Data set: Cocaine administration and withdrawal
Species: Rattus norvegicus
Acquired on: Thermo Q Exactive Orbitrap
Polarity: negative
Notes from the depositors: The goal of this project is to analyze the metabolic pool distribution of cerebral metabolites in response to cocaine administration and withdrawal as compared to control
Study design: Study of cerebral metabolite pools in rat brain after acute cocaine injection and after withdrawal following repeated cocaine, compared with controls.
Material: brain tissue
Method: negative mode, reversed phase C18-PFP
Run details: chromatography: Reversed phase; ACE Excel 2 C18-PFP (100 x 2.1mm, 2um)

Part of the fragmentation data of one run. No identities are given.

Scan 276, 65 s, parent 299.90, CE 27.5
148.06 66
150.95 100
167.06 33
255.14 38
256.18 5

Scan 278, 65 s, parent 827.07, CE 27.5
323.19 100
442.93 4
502.41 5
503.06 31
545.21 17
586.51 5
587.12 30
605.11 9
665.09 71
707.26 21
749.07 30
767.07 12

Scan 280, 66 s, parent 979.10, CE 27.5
323.09 9
665.07 23
749.10 6
766.94 8
827.04 100

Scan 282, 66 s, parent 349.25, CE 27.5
187.00 74
259.10 100

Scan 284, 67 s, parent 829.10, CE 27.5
323.08 15
341.03 20
425.00 6
502.94 51
504.13 20
545.25 13
546.25 9
587.09 21
588.18 9
604.96 25
606.04 11
665.04 100
666.13 49
707.23 8
708.20 7
749.14 14
750.29 11
767.05 10
768.12 8

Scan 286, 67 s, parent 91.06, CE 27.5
59.03 7
70.93 8
88.86 4
90.91 100

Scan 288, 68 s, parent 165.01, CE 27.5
136.98 82
138.05 4
148.94 4
164.92 100

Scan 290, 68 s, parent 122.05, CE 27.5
78.00 6
122.05 100

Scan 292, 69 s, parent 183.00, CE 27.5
165.09 100

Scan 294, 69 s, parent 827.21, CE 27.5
340.98 11
383.25 5
442.37 4
443.05 7
485.19 7
503.00 54
586.87 13
665.07 100
707.23 13
748.55 6
749.18 29
766.98 22

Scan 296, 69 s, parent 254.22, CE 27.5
120.99 65
121.99 8
139.80 6
179.38 8
179.98 100
192.02 5
210.21 26
211.07 8
235.97 8

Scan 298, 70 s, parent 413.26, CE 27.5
161.07 100
188.86 13
189.97 15
323.20 67
340.93 11
353.19 59
357.98 16
367.99 15
383.14 57
395.10 8
